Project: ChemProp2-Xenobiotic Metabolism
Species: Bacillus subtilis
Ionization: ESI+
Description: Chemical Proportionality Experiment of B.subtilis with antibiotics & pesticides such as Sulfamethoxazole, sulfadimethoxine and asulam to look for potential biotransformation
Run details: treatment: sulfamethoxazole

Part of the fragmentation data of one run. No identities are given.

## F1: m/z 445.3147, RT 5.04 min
msms:
- {mass_to_charge: 57.0709, height: 59}
- {mass_to_charge: 74.0969, height: 429}
- {mass_to_charge: 80.8822, height: 56}
- {mass_to_charge: 202.0127, height: 55}
- {mass_to_charge: 303.3349, height: 78}
- {mass_to_charge: 313.0750, height: 49}
- {mass_to_charge: 345.3316, height: 62}
- {mass_to_charge: 445.3137, height: 1000}

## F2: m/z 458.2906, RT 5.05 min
msms:
- {mass_to_charge: 57.0706, height: 115}
- {mass_to_charge: 74.0971, height: 1000}
- {mass_to_charge: 133.0649, height: 117}

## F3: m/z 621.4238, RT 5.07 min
msms:
- {mass_to_charge: 74.0971, height: 1000}
- {mass_to_charge: 147.1857, height: 117}
- {mass_to_charge: 183.1624, height: 558}
- {mass_to_charge: 185.1591, height: 137}

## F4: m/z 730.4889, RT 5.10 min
msms:
- {mass_to_charge: 74.0971, height: 1000}
- {mass_to_charge: 147.1853, height: 148}
- {mass_to_charge: 183.1624, height: 973}
- {mass_to_charge: 185.1592, height: 181}
- {mass_to_charge: 217.9260, height: 30}
- {mass_to_charge: 217.9511, height: 106}
- {mass_to_charge: 292.2268, height: 46}
- {mass_to_charge: 294.2238, height: 43}

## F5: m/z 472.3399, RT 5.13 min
msms:
- {mass_to_charge: 57.0706, height: 219}
- {mass_to_charge: 59.0499, height: 79}
- {mass_to_charge: 74.0971, height: 1000}
- {mass_to_charge: 75.1003, height: 88}
- {mass_to_charge: 78.9140, height: 59}
- {mass_to_charge: 83.0863, height: 78}
- {mass_to_charge: 101.0964, height: 87}
- {mass_to_charge: 127.0190, height: 49}
- {mass_to_charge: 199.0730, height: 136}
- {mass_to_charge: 303.3070, height: 98}
- {mass_to_charge: 303.3420, height: 123}
- {mass_to_charge: 313.3163, height: 60}

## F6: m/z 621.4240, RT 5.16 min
msms:
- {mass_to_charge: 74.0971, height: 1000}
- {mass_to_charge: 147.1857, height: 113}
- {mass_to_charge: 163.1116, height: 52}
- {mass_to_charge: 183.1624, height: 556}
- {mass_to_charge: 185.1595, height: 141}
- {mass_to_charge: 219.0741, height: 74}

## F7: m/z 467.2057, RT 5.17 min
msms:
- {mass_to_charge: 51.9107, height: 26}
- {mass_to_charge: 62.9824, height: 299}
- {mass_to_charge: 74.0968, height: 60}
- {mass_to_charge: 198.9650, height: 798}
- {mass_to_charge: 224.9452, height: 35}
- {mass_to_charge: 225.1662, height: 39}
- {mass_to_charge: 242.9548, height: 371}
- {mass_to_charge: 311.0898, height: 429}
- {mass_to_charge: 355.0327, height: 44}
- {mass_to_charge: 355.0801, height: 690}
- {mass_to_charge: 467.2041, height: 1000}

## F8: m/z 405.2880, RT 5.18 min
msms:
- {mass_to_charge: 56.0503, height: 89}
- {mass_to_charge: 74.0242, height: 145}
- {mass_to_charge: 74.0971, height: 1000}
- {mass_to_charge: 75.0269, height: 86}
- {mass_to_charge: 147.1852, height: 35}
- {mass_to_charge: 149.0256, height: 41}
- {mass_to_charge: 166.0535, height: 154}
- {mass_to_charge: 167.0564, height: 56}
- {mass_to_charge: 185.1597, height: 64}
- {mass_to_charge: 295.2830, height: 57}
- {mass_to_charge: 341.2874, height: 194}

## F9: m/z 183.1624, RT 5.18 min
msms:
- {mass_to_charge: 56.9429, height: 73}
- {mass_to_charge: 57.0706, height: 84}
- {mass_to_charge: 70.0659, height: 38}
- {mass_to_charge: 72.9378, height: 186}
- {mass_to_charge: 74.0971, height: 1000}
- {mass_to_charge: 90.9483, height: 91}
- {mass_to_charge: 113.9641, height: 622}
- {mass_to_charge: 127.1230, height: 40}
- {mass_to_charge: 131.9745, height: 375}
- {mass_to_charge: 138.1275, height: 36}
- {mass_to_charge: 141.9587, height: 84}
- {mass_to_charge: 154.9899, height: 53}
- {mass_to_charge: 155.1178, height: 66}
- {mass_to_charge: 159.9693, height: 163}

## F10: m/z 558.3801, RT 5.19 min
msms:
- {mass_to_charge: 57.0706, height: 118}
- {mass_to_charge: 74.0971, height: 1000}
- {mass_to_charge: 133.1014, height: 126}

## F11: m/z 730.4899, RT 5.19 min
msms:
- {mass_to_charge: 74.0971, height: 1000}
- {mass_to_charge: 147.1856, height: 159}
- {mass_to_charge: 183.1625, height: 914}
- {mass_to_charge: 185.1595, height: 190}
- {mass_to_charge: 222.2342, height: 66}
- {mass_to_charge: 292.2266, height: 33}
- {mass_to_charge: 294.2253, height: 35}
- {mass_to_charge: 401.2932, height: 37}
- {mass_to_charge: 650.4490, height: 81}

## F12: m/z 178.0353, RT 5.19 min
msms:
- {mass_to_charge: 88.0223, height: 118}
- {mass_to_charge: 119.0493, height: 31}
- {mass_to_charge: 153.0036, height: 84}
- {mass_to_charge: 155.0191, height: 417}
- {mass_to_charge: 171.0141, height: 1000}
- {mass_to_charge: 178.0345, height: 56}

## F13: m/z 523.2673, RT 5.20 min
msms:
- {mass_to_charge: 57.0706, height: 55}
- {mass_to_charge: 59.0499, height: 64}
- {mass_to_charge: 74.0968, height: 101}
- {mass_to_charge: 134.1595, height: 52}
- {mass_to_charge: 145.0754, height: 70}
- {mass_to_charge: 523.2672, height: 1000}

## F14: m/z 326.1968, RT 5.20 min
msms:
- {mass_to_charge: 137.0087, height: 35}
- {mass_to_charge: 153.0036, height: 209}
- {mass_to_charge: 155.0192, height: 198}
- {mass_to_charge: 171.0141, height: 1000}
- {mass_to_charge: 194.0302, height: 42}
- {mass_to_charge: 219.0867, height: 46}
- {mass_to_charge: 221.1026, height: 166}
- {mass_to_charge: 237.0974, height: 416}
- {mass_to_charge: 303.1807, height: 238}

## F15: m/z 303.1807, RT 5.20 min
msms:
- {mass_to_charge: 72.9378, height: 66}
- {mass_to_charge: 113.9638, height: 167}
- {mass_to_charge: 115.1556, height: 54}
- {mass_to_charge: 131.9745, height: 143}
- {mass_to_charge: 137.0077, height: 59}
- {mass_to_charge: 153.0026, height: 63}
- {mass_to_charge: 155.0188, height: 195}
- {mass_to_charge: 171.0141, height: 1000}
- {mass_to_charge: 217.9898, height: 129}
- {mass_to_charge: 221.1021, height: 188}
- {mass_to_charge: 237.0974, height: 418}
- {mass_to_charge: 238.9638, height: 76}
- {mass_to_charge: 261.9808, height: 57}
- {mass_to_charge: 303.1808, height: 367}

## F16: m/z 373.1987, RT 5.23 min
msms:
- {mass_to_charge: 69.9539, height: 44}
- {mass_to_charge: 74.0969, height: 79}
- {mass_to_charge: 80.9485, height: 199}
- {mass_to_charge: 82.9458, height: 42}
- {mass_to_charge: 315.1910, height: 56}
- {mass_to_charge: 373.1985, height: 1000}

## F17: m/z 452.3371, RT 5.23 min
msms:
- {mass_to_charge: 57.0706, height: 101}
- {mass_to_charge: 74.0971, height: 1000}
- {mass_to_charge: 80.9491, height: 52}
- {mass_to_charge: 95.0862, height: 31}
- {mass_to_charge: 188.0377, height: 59}
- {mass_to_charge: 258.1968, height: 45}
- {mass_to_charge: 303.3375, height: 94}
- {mass_to_charge: 388.2812, height: 125}

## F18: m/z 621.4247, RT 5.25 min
msms:
- {mass_to_charge: 74.0971, height: 1000}
- {mass_to_charge: 147.1861, height: 91}
- {mass_to_charge: 183.1624, height: 409}
- {mass_to_charge: 185.1597, height: 130}
- {mass_to_charge: 219.2711, height: 63}

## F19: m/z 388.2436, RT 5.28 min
msms:
- {mass_to_charge: 62.9825, height: 922}
- {mass_to_charge: 74.0969, height: 46}
- {mass_to_charge: 218.0387, height: 55}
- {mass_to_charge: 340.2222, height: 109}
- {mass_to_charge: 358.2329, height: 839}
- {mass_to_charge: 370.2327, height: 65}
- {mass_to_charge: 388.2435, height: 1000}

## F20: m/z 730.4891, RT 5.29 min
msms:
- {mass_to_charge: 74.0971, height: 1000}
- {mass_to_charge: 147.1856, height: 126}
- {mass_to_charge: 183.1624, height: 893}
- {mass_to_charge: 185.1597, height: 173}
- {mass_to_charge: 292.2272, height: 47}
- {mass_to_charge: 401.2904, height: 39}

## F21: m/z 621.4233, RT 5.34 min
msms:
- {mass_to_charge: 74.0971, height: 1000}
- {mass_to_charge: 147.1857, height: 95}
- {mass_to_charge: 183.1624, height: 488}
- {mass_to_charge: 185.1592, height: 107}
- {mass_to_charge: 621.4168, height: 58}

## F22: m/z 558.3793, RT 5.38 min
msms:
- {mass_to_charge: 57.0706, height: 121}
- {mass_to_charge: 74.0971, height: 1000}
- {mass_to_charge: 133.1013, height: 141}

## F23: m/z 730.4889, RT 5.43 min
msms:
- {mass_to_charge: 59.0498, height: 81}
- {mass_to_charge: 74.0971, height: 1000}
- {mass_to_charge: 147.1858, height: 129}
- {mass_to_charge: 183.1624, height: 774}
- {mass_to_charge: 185.1595, height: 151}
- {mass_to_charge: 292.2285, height: 50}

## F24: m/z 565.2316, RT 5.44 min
msms:
- {mass_to_charge: 59.0497, height: 40}
- {mass_to_charge: 80.9484, height: 1000}
- {mass_to_charge: 133.1011, height: 44}
- {mass_to_charge: 217.2611, height: 162}
- {mass_to_charge: 303.3210, height: 68}
- {mass_to_charge: 433.8912, height: 30}
- {mass_to_charge: 505.2548, height: 41}
- {mass_to_charge: 507.2716, height: 499}

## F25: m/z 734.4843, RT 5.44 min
msms:
- {mass_to_charge: 59.0498, height: 44}
- {mass_to_charge: 74.0970, height: 1000}
- {mass_to_charge: 80.9481, height: 31}
- {mass_to_charge: 147.1852, height: 125}
- {mass_to_charge: 183.1622, height: 514}
- {mass_to_charge: 184.1659, height: 41}
- {mass_to_charge: 185.1594, height: 546}
- {mass_to_charge: 186.1612, height: 30}

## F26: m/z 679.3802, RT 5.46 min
msms:
- {mass_to_charge: 59.0500, height: 50}
- {mass_to_charge: 74.0971, height: 599}
- {mass_to_charge: 96.0791, height: 99}
- {mass_to_charge: 132.0552, height: 1000}
- {mass_to_charge: 134.0521, height: 168}
- {mass_to_charge: 183.1622, height: 191}
- {mass_to_charge: 185.1599, height: 35}
- {mass_to_charge: 205.1443, height: 172}
- {mass_to_charge: 241.1203, height: 134}
- {mass_to_charge: 243.1175, height: 66}
- {mass_to_charge: 303.3199, height: 35}
- {mass_to_charge: 350.1868, height: 71}
- {mass_to_charge: 352.1830, height: 75}

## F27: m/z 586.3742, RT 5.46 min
msms:
- {mass_to_charge: 57.0707, height: 110}
- {mass_to_charge: 59.0499, height: 77}
- {mass_to_charge: 74.0971, height: 1000}
- {mass_to_charge: 89.0602, height: 31}
- {mass_to_charge: 101.0600, height: 91}
- {mass_to_charge: 303.3312, height: 32}

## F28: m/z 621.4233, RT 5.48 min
msms:
- {mass_to_charge: 74.0971, height: 1000}
- {mass_to_charge: 147.1857, height: 86}
- {mass_to_charge: 183.1624, height: 427}
- {mass_to_charge: 185.1594, height: 106}

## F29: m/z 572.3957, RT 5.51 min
msms:
- {mass_to_charge: 57.0706, height: 97}
- {mass_to_charge: 59.0499, height: 134}
- {mass_to_charge: 74.0971, height: 1000}
- {mass_to_charge: 96.0789, height: 44}
- {mass_to_charge: 132.0553, height: 293}
- {mass_to_charge: 133.1014, height: 103}
- {mass_to_charge: 134.0523, height: 173}
- {mass_to_charge: 183.1628, height: 37}

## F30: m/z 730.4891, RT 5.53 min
msms:
- {mass_to_charge: 74.0971, height: 1000}
- {mass_to_charge: 147.1857, height: 141}
- {mass_to_charge: 183.1624, height: 916}
- {mass_to_charge: 185.1594, height: 186}
- {mass_to_charge: 292.2281, height: 49}
- {mass_to_charge: 294.2257, height: 30}
